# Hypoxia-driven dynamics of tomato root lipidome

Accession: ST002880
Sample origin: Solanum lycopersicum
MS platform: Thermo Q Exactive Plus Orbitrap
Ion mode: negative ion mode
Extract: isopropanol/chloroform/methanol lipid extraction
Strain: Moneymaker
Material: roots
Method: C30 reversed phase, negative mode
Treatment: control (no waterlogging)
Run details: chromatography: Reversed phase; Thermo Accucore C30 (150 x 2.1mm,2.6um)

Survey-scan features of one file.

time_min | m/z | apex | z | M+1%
5.43 | 147.9201 | 2.5e5 | - | -
5.43 | 113.0230 | 2.2e5 | - | -
5.43 | 117.9238 | 2.0e5 | - | -
5.43 | 115.9603 | 1.5e5 | - | -
5.43 | 112.9805 | 1.4e5 | - | -
5.43 | 521.2908 | 1.3e5 | 1 | 45
5.43 | 498.9702 | 1.2e5 | - | -
5.49 | 503.3171 | 1.4e5 | 1 | 35
5.49 | 428.1873 | 1.3e5 | - | -
5.49 | 518.9152 | 7.6e4 | - | -
5.51 | 101.9323 | 7.0e5 | - | -
5.51 | 200.8583 | 6.3e5 | - | -
5.51 | 385.2322 | 4.3e5 | 1 | 26
5.51 | 259.9007 | 3.2e5 | - | -
5.51 | 158.9675 | 2.1e5 | - | -
5.51 | 375.2754 | 2.0e5 | - | -
5.51 | 429.1953 | 1.6e5 | 1 | 31
5.51 | 201.8584 | 1.6e5 | - | -
5.51 | 341.1426 | 1.5e5 | - | -
5.51 | 115.9152 | 1.5e5 | - | -
5.51 | 496.9731 | 1.2e5 | - | -
5.51 | 865.5045 | 9.3e4 | - | -
5.51 | 537.3165 | 7.7e4 | - | -
5.54 | 133.9224 | 8.3e5 | - | -
5.54 | 117.9178 | 6.9e5 | - | -
5.54 | 114.9327 | 6.1e5 | - | -
5.54 | 443.0387 | 2.3e5 | 1 | 27
5.54 | 101.9227 | 1.7e5 | - | -
5.54 | 377.1639 | 1.7e5 | - | -
5.54 | 256.9063 | 1.6e5 | - | -
5.54 | 144.9587 | 1.2e5 | - | -
5.54 | 591.3332 | 1.2e5 | 1 | 42
5.54 | 333.2801 | 1.0e5 | - | -
5.54 | 387.2480 | 1.0e5 | - | -
5.54 | 658.3908 | 1.0e5 | - | -
5.54 | 194.0352 | 9.8e4 | - | -
5.54 | 530.9339 | 9.0e4 | - | -
5.54 | 485.0494 | 8.3e4 | - | -
5.54 | 535.3432 | 8.3e4 | - | -
5.54 | 532.9310 | 8.3e4 | - | -
5.54 | 516.9184 | 7.6e4 | - | -
5.54 | 423.2910 | 7.5e4 | - | -
5.54 | 715.4368 | 7.5e4 | 1 | 60
5.57 | 325.2386 | 3.6e5 | 1 | 24
5.57 | 457.2534 | 3.4e5 | - | -
5.57 | 248.9604 | 1.4e5 | - | -
5.57 | 162.0246 | 1.4e5 | - | -
5.57 | 422.1618 | 1.3e5 | - | -
5.57 | 472.1983 | 1.0e5 | - | -
5.57 | 483.2656 | 9.5e4 | - | -
5.57 | 505.3328 | 8.6e4 | - | -
5.59 | 419.2376 | 2.6e5 | 1 | 29
5.59 | 571.2305 | 2.2e5 | 1 | 55
5.59 | 468.3053 | 1.1e5 | - | -
5.59 | 493.1862 | 9.2e4 | - | -
5.62 | 492.1967 | 8.6e4 | - | -
5.70 | 197.9505 | 4.1e5 | - | -
5.70 | 386.1405 | 2.8e5 | 1 | 24
5.75 | 168.8353 | 1.7e5 | - | -
5.75 | 112.9805 | 1.3e5 | - | -
5.75 | 172.8293 | 1.2e5 | - | -
5.75 | 458.2567 | 8.7e4 | - | -
5.78 | 525.2405 | 2.8e5 | 1 | 33
5.78 | 265.1445 | 2.5e5 | - | -
5.78 | 408.3349 | 8.9e4 | - | -
5.81 | 101.9323 | 5.1e5 | 1 | 11
5.81 | 533.2148 | 1.5e5 | 1 | 46
5.81 | 375.2386 | 1.0e5 | - | -
5.83 | 487.2251 | 3.4e5 | 1 | 23
5.83 | 604.1815 | 9.5e4 | - | -
5.86 | 473.2844 | 5.4e5 | 1 | 24
5.86 | 459.2697 | 1.1e5 | - | -
5.86 | 519.2903 | 9.0e4 | - | -
5.91 | 575.3680 | 1.3e5 | 1 | 30
5.97 | 113.0232 | 1.9e5 | - | -
5.97 | 721.3357 | 8.5e4 | 1 | 71
6.00 | 561.3521 | 6.4e5 | 1 | 42
6.00 | 607.3580 | 2.0e5 | 1 | 34
6.00 | 675.3452 | 1.0e5 | - | -
6.00 | 475.2460 | 1.0e5 | - | -
6.02 | 571.4004 | 1.8e5 | 1 | 35
6.07 | 133.9224 | 6.5e5 | - | -
6.07 | 471.3328 | 8.6e4 | - | -
6.10 | 100.9245 | 4.1e5 | - | -
6.10 | 130.9278 | 2.9e5 | - | -
6.10 | 448.1561 | 2.4e5 | 1 | 31
6.10 | 115.9156 | 1.2e5 | - | -
6.10 | 412.1562 | 1.1e5 | 1 | 36
6.10 | 116.9237 | 8.6e4 | - | -
6.13 | 665.3582 | 2.7e5 | 1 | 37
6.13 | 494.1832 | 9.1e4 | 1 | 40
6.16 | 433.3173 | 1.5e5 | 1 | 27
6.18 | 399.2477 | 1.2e5 | 1 | 43
6.18 | 144.9163 | 8.7e4 | - | -
6.21 | 517.3326 | 3.2e5 | 1 | 41
6.21 | 115.9604 | 1.1e5 | - | -
6.21 | 631.3255 | 8.8e4 | 1 | 44
6.21 | 144.9782 | 7.6e4 | - | -
6.24 | 144.9283 | 7.8e4 | - | -
6.26 | 685.4411 | 1.6e5 | 1 | 46
6.29 | 130.9277 | 2.7e5 | - | -
6.29 | 112.9457 | 1.2e5 | - | -
6.29 | 703.4519 | 7.8e4 | 1 | 51
6.29 | 144.8658 | 7.4e4 | - | -
6.32 | 101.9323 | 4.9e5 | - | -
6.32 | 377.2733 | 1.9e5 | 1 | 24
6.32 | 257.9086 | 8.2e4 | - | -
6.37 | 645.3736 | 9.0e4 | 1 | 52
6.40 | 599.3678 | 2.7e5 | 1 | 37
6.40 | 144.9167 | 7.8e4 | - | -
6.45 | 173.9253 | 3.4e5 | - | -
6.48 | 114.9327 | 4.5e5 | - | -
6.48 | 170.8323 | 3.4e5 | - | -
6.48 | 299.2593 | 2.8e5 | 1 | 18
6.48 | 168.8353 | 2.1e5 | - | -
6.48 | 172.8293 | 1.5e5 | - | -
6.48 | 163.8964 | 9.8e4 | - | -
6.48 | 179.8915 | 8.0e4 | - | -
6.53 | 211.0793 | 2.0e5 | - | -
6.53 | 115.9592 | 1.2e5 | - | -
6.53 | 486.3520 | 8.0e4 | - | -
6.56 | 133.9224 | 6.9e5 | - | -
6.56 | 101.9323 | 5.1e5 | - | -
6.56 | 372.3121 | 2.4e5 | 1 | 31
6.56 | 440.2994 | 9.3e4 | - | -
6.56 | 486.2892 | 8.9e4 | - | -
6.56 | 647.3748 | 8.5e4 | - | -
6.58 | 115.9153 | 1.3e5 | - | -
6.58 | 115.8798 | 1.1e5 | - | -
6.58 | 304.8987 | 8.9e4 | - | -
6.61 | 332.8267 | 8.3e4 | - | -
6.64 | 401.2632 | 2.2e5 | 1 | 23
6.64 | 603.2359 | 1.8e5 | 1 | 45
6.64 | 158.9674 | 1.4e5 | - | -
6.64 | 112.9875 | 1.1e5 | - | -
6.64 | 659.4259 | 1.0e5 | 1 | 64
6.64 | 340.8596 | 9.0e4 | - | -
6.64 | 489.2942 | 8.3e4 | 1 | 36
6.64 | 384.1611 | 7.7e4 | - | -
6.66 | 561.3521 | 3.8e5 | 1 | 45
6.69 | 158.9801 | 1.2e5 | - | -
6.69 | 381.0851 | 8.0e4 | - | -
6.72 | 130.9277 | 2.8e5 | - | -
6.72 | 112.9801 | 1.6e5 | - | -
6.74 | 643.3257 | 1.1e5 | - | -
6.74 | 655.3574 | 9.0e4 | - | -
6.77 | 575.3380 | 5.9e5 | 1 | 40
6.77 | 485.3486 | 2.8e5 | - | -
6.77 | 689.3155 | 1.8e5 | 1 | 56
6.77 | 679.3734 | 1.7e5 | 1 | 42
6.77 | 607.3581 | 1.2e5 | - | -
6.77 | 116.9228 | 7.7e4 | - | -
6.80 | 134.8934 | 8.2e5 | - | -
6.80 | 133.9224 | 7.0e5 | - | -
6.80 | 255.2329 | 5.5e5 | 1 | 15
6.80 | 325.0589 | 4.9e5 | - | -
6.80 | 610.3906 | 2.9e5 | 1 | 44
6.80 | 248.9603 | 2.0e5 | - | -
6.80 | 514.1335 | 1.4e5 | 1 | 39
6.80 | 559.3366 | 1.4e5 | 1 | 47
6.80 | 114.9885 | 1.3e5 | - | -
6.80 | 115.9150 | 1.3e5 | - | -
6.80 | 475.2789 | 1.1e5 | - | -
6.80 | 371.1533 | 9.6e4 | - | -
6.80 | 511.3000 | 9.2e4 | - | -
6.80 | 617.3789 | 8.2e4 | - | -
6.80 | 487.1731 | 7.5e4 | - | -
6.82 | 301.2386 | 3.6e5 | 1 | 19
6.82 | 353.1639 | 2.3e5 | - | -
6.82 | 158.9676 | 2.0e5 | - | -
6.82 | 158.9088 | 1.7e5 | - | -
6.82 | 398.1616 | 1.5e5 | 1 | 29
6.82 | 112.9448 | 1.3e5 | - | -
6.82 | 115.8784 | 1.2e5 | - | -
6.82 | 523.3464 | 1.1e5 | - | -
6.82 | 531.3477 | 1.0e5 | - | -
6.82 | 473.2842 | 9.3e4 | 1 | 36
6.82 | 423.2248 | 7.7e4 | - | -
6.82 | 630.2721 | 7.7e4 | - | -
6.85 | 547.2306 | 7.8e5 | 1 | 35
6.85 | 162.0246 | 1.6e5 | - | -
6.85 | 475.3278 | 8.4e4 | - | -
6.93 | 114.9327 | 5.0e5 | - | -
6.93 | 376.0507 | 1.3e5 | - | -
6.93 | 424.1775 | 9.8e4 | 1 | 33
6.93 | 116.9230 | 7.8e4 | - | -
6.96 | 428.1763 | 8.9e4 | - | -
6.98 | 410.1767 | 9.4e4 | - | -
7.01 | 133.9223 | 6.7e5 | - | -
7.04 | 112.9805 | 1.6e5 | - | -
7.06 | 577.3539 | 1.4e5 | 1 | 43
7.06 | 424.2513 | 1.0e5 | - | -
7.09 | 281.2487 | 5.1e5 | 1 | 21
7.09 | 327.2543 | 3.0e5 | 1 | 18
7.09 | 596.3934 | 1.8e5 | 1 | 29
7.09 | 158.9094 | 1.2e5 | - | -
7.09 | 379.1795 | 1.1e5 | - | -
7.09 | 662.4228 | 8.5e4 | - | -
7.09 | 573.2458 | 7.4e4 | 1 | 41
7.12 | 413.2634 | 7.1e5 | 1 | 26
7.12 | 715.3761 | 5.7e5 | 1 | 53
7.12 | 604.3845 | 1.3e5 | - | -
7.12 | 333.2803 | 1.2e5 | - | -
7.12 | 326.0623 | 8.4e4 | - | -
7.14 | 133.9223 | 7.3e5 | - | -
7.14 | 669.3944 | 1.4e5 | - | -
7.14 | 459.2688 | 8.0e4 | 1 | 32
7.22 | 561.3101 | 4.2e5 | 1 | 31
7.22 | 423.2479 | 3.4e5 | - | -
7.22 | 437.3043 | 1.5e5 | 1 | 34
7.22 | 112.9803 | 1.4e5 | - | -
7.25 | 670.4463 | 8.9e4 | - | -
7.28 | 133.9223 | 6.3e5 | - | -
7.33 | 508.3408 | 6.8e5 | 1 | 25
7.38 | 433.3321 | 9.1e4 | 1 | 41
7.41 | 101.9323 | 5.9e5 | - | -
7.41 | 571.3365 | 2.0e5 | 1 | 38
7.41 | 507.2899 | 1.5e5 | 1 | 30
7.44 | 133.9223 | 7.3e5 | - | -
7.44 | 130.9277 | 3.6e5 | - | -
7.44 | 112.9883 | 1.6e5 | - | -
7.44 | 115.9236 | 1.5e5 | - | -
7.44 | 116.9237 | 9.2e4 | - | -
7.46 | 115.9601 | 1.3e5 | - | -
7.46 | 525.3797 | 8.9e4 | - | -
7.49 | 113.0233 | 2.3e5 | - | -
7.49 | 473.2846 | 1.2e5 | - | -
7.49 | 159.0408 | 1.1e5 | - | -
7.49 | 693.3892 | 9.7e4 | 1 | 41
7.52 | 887.5887 | 7.9e4 | 1 | 56
7.54 | 377.2732 | 2.7e5 | - | -
7.60 | 134.9206 | 2.0e5 | - | -
7.60 | 115.9151 | 1.5e5 | - | -
7.60 | 115.8790 | 1.3e5 | - | -
7.60 | 158.9683 | 1.3e5 | - | -
7.60 | 158.9098 | 1.1e5 | - | -
7.60 | 309.2074 | 1.1e5 | - | -
7.60 | 840.5390 | 7.6e4 | - | -
7.62 | 117.9177 | 6.2e5 | - | -
7.62 | 507.3115 | 5.5e5 | 1 | 36
7.62 | 414.1717 | 3.9e5 | 1 | 25
7.62 | 130.9277 | 3.6e5 | - | -
7.62 | 369.1739 | 2.9e5 | 1 | 21
7.62 | 513.3796 | 1.2e5 | 1 | 40
7.62 | 456.2189 | 1.1e5 | - | -
7.62 | 144.9163 | 8.1e4 | - | -
7.65 | 114.9327 | 5.8e5 | - | -
7.65 | 403.3067 | 1.5e5 | - | -
7.65 | 643.3907 | 1.2e5 | - | -
7.65 | 457.2261 | 9.1e4 | - | -
7.65 | 144.9793 | 7.6e4 | - | -
7.68 | 163.0325 | 6.8e5 | - | -
7.68 | 131.9144 | 2.8e5 | - | -
7.68 | 577.2199 | 1.4e5 | - | -
7.68 | 163.0283 | 1.3e5 | - | -
7.68 | 513.2713 | 1.2e5 | 1 | 39
7.68 | 162.0246 | 1.2e5 | - | -
7.68 | 578.2227 | 8.9e4 | - | -
7.70 | 115.9153 | 1.3e5 | - | -
7.70 | 477.3306 | 1.2e5 | - | -
7.70 | 187.9259 | 7.9e4 | - | -
7.73 | 501.3378 | 1.2e5 | - | -
7.76 | 144.9281 | 8.0e4 | - | -
7.76 | 144.8656 | 7.5e4 | - | -
7.78 | 100.9245 | 4.7e5 | - | -
7.78 | 603.3630 | 3.4e5 | 1 | 36
7.78 | 173.9253 | 2.4e5 | - | -
7.78 | 649.3685 | 8.9e4 | - | -
7.81 | 112.9894 | 1.1e5 | - | -
7.84 | 533.3059 | 1.4e5 | 1 | 40
7.84 | 601.2936 | 1.4e5 | 1 | 45
7.84 | 115.9153 | 1.2e5 | - | -
7.86 | 647.2832 | 1.3e5 | 1 | 43
7.86 | 641.4273 | 1.2e5 | 1 | 42
7.86 | 561.3798 | 1.2e5 | - | -
7.86 | 642.3472 | 9.3e4 | 1 | 38
7.89 | 447.2690 | 3.8e5 | 1 | 27
7.89 | 515.2560 | 3.7e5 | 1 | 23
7.89 | 561.2461 | 2.1e5 | 1 | 49
7.89 | 579.3482 | 1.4e5 | 1 | 43
7.89 | 528.3695 | 1.2e5 | - | -
7.89 | 482.3639 | 1.1e5 | - | -
7.89 | 440.1873 | 8.1e4 | - | -
7.89 | 264.1968 | 7.8e4 | - | -
7.92 | 525.3158 | 4.6e5 | 1 | 32
7.92 | 112.9808 | 1.6e5 | - | -
7.97 | 531.3483 | 1.2e5 | - | -
8.00 | 505.3362 | 1.0e5 | 1 | 30
8.02 | 691.4002 | 2.0e5 | - | -
8.02 | 646.3978 | 1.3e5 | - | -
8.02 | 428.2824 | 9.5e4 | - | -
8.02 | 377.1649 | 8.0e4 | - | -
8.05 | 113.0230 | 2.3e5 | - | -
8.05 | 112.9805 | 1.6e5 | - | -
8.05 | 515.3313 | 1.5e5 | 1 | 31
8.05 | 159.0389 | 1.3e5 | - | -
8.05 | 115.9604 | 1.3e5 | - | -
8.08 | 363.2908 | 7.6e5 | 1 | 23
8.08 | 317.2850 | 5.5e5 | 1 | 22
8.08 | 605.4063 | 3.6e5 | 1 | 37
8.08 | 112.9462 | 9.7e4 | - | -
8.08 | 115.8799 | 8.5e4 | - | -
8.08 | 158.9110 | 7.9e4 | - | -
8.10 | 427.2788 | 2.8e5 | - | -
8.13 | 499.3644 | 7.9e4 | - | -
8.16 | 610.4092 | 1.7e5 | 1 | 32
8.16 | 692.4033 | 8.1e4 | - | -
8.18 | 100.9245 | 4.9e5 | - | -
8.18 | 645.3947 | 3.8e5 | - | -
8.18 | 226.9781 | 2.5e5 | - | -
8.18 | 115.9151 | 1.3e5 | - | -
8.18 | 627.4475 | 1.2e5 | 1 | 41
8.18 | 759.3876 | 8.2e4 | - | -
8.21 | 805.3773 | 1.6e5 | 1 | 55
8.24 | 158.9815 | 9.9e4 | - | -
8.26 | 133.9224 | 6.9e5 | - | -
8.26 | 655.4432 | 4.1e5 | 1 | 41
8.26 | 753.5037 | 1.6e5 | - | -
8.26 | 144.9282 | 8.3e4 | - | -
8.32 | 437.3425 | 1.1e5 | 1 | 28
8.32 | 661.3362 | 9.1e4 | 1 | 35
8.34 | 491.3207 | 6.7e5 | 1 | 31
8.34 | 707.4054 | 1.1e5 | - | -
8.37 | 639.4634 | 2.0e5 | 1 | 46
8.40 | 522.3565 | 5.5e5 | 1 | 27
8.40 | 671.4100 | 1.0e5 | 1 | 47
8.42 | 134.8938 | 4.4e5 | - | -
8.45 | 112.9804 | 1.5e5 | - | -
8.45 | 711.4415 | 9.9e4 | 1 | 49
8.48 | 130.9277 | 3.4e5 | - | -
8.48 | 734.4768 | 1.7e5 | 1 | 34
8.48 | 213.9102 | 1.1e5 | - | -
8.48 | 113.0240 | 9.3e4 | - | -
8.48 | 144.9163 | 7.9e4 | - | -
8.48 | 257.9084 | 7.9e4 | - | -
8.48 | 840.5395 | 7.5e4 | 1 | 62
8.50 | 541.3471 | 2.0e5 | 1 | 39
8.50 | 112.9461 | 1.2e5 | - | -
8.50 | 923.5059 | 1.2e5 | 1 | 50
8.50 | 842.5553 | 1.1e5 | 1 | 55
8.53 | 113.0230 | 2.0e5 | - | -
8.53 | 485.3426 | 1.9e5 | 1 | 37
8.53 | 112.9807 | 1.4e5 | - | -
8.58 | 641.4636 | 2.1e5 | 1 | 37
8.61 | 327.2906 | 2.4e5 | 1 | 26
8.66 | 100.9245 | 4.8e5 | - | -
8.66 | 513.3796 | 2.0e5 | - | -
8.69 | 115.9593 | 1.2e5 | - | -
8.72 | 667.4307 | 2.4e5 | 1 | 46
8.72 | 461.3638 | 8.2e4 | - | -
8.72 | 713.4361 | 7.4e4 | 1 | 54
8.77 | 501.3160 | 2.1e5 | 1 | 38
8.77 | 399.3480 | 1.6e5 | - | -
8.77 | 115.9153 | 1.2e5 | - | -
8.77 | 160.8916 | 1.2e5 | - | -
8.80 | 754.5048 | 1.0e5 | - | -
8.80 | 333.8562 | 8.6e4 | - | -
8.82 | 112.9805 | 1.5e5 | - | -
8.85 | 133.9223 | 7.2e5 | - | -
8.85 | 461.2846 | 2.9e5 | 1 | 29
8.85 | 485.3427 | 2.6e5 | 1 | 38
8.85 | 529.2717 | 1.9e5 | 1 | 29
8.85 | 541.3474 | 1.6e5 | - | -
8.85 | 158.9691 | 1.3e5 | - | -
8.85 | 551.3415 | 1.1e5 | - | -
8.85 | 334.8550 | 8.0e4 | - | -
8.88 | 113.9876 | 5.7e5 | - | -
8.88 | 130.9277 | 3.6e5 | - | -
8.88 | 575.2619 | 2.6e5 | 1 | 44
8.88 | 187.8880 | 1.4e5 | - | -
8.88 | 158.9107 | 1.1e5 | - | -
8.88 | 426.1932 | 9.1e4 | - | -
8.88 | 542.1645 | 8.6e4 | - | -
8.88 | 127.0388 | 7.7e4 | - | -
8.90 | 117.9238 | 2.0e5 | - | -
8.90 | 248.9602 | 1.7e5 | - | -
8.90 | 112.9804 | 1.6e5 | - | -
8.90 | 112.9449 | 1.4e5 | - | -
8.90 | 115.9152 | 1.4e5 | - | -
8.90 | 158.9807 | 1.2e5 | - | -
8.90 | 336.8557 | 1.1e5 | - | -
8.90 | 192.8897 | 1.1e5 | - | -
8.90 | 158.8922 | 8.9e4 | - | -
8.90 | 159.0411 | 8.7e4 | - | -
8.90 | 280.8983 | 8.3e4 | - | -
8.93 | 114.9327 | 5.4e5 | - | -
8.93 | 158.9675 | 1.4e5 | - | -
8.93 | 158.9089 | 1.3e5 | - | -
8.93 | 389.3429 | 1.2e5 | - | -
8.93 | 381.1951 | 9.8e4 | - | -
8.93 | 116.9237 | 9.1e4 | - | -
8.96 | 222.8778 | 6.0e5 | - | -
8.96 | 527.3953 | 4.5e5 | - | -
8.96 | 283.2643 | 4.3e5 | 1 | 20
8.96 | 593.4062 | 3.5e5 | 1 | 41
8.96 | 224.8799 | 2.7e5 | - | -
8.96 | 329.2699 | 2.4e5 | 1 | 24
8.96 | 218.8775 | 2.3e5 | - | -
8.96 | 188.8870 | 1.6e5 | - | -
8.96 | 184.8890 | 1.5e5 | - | -
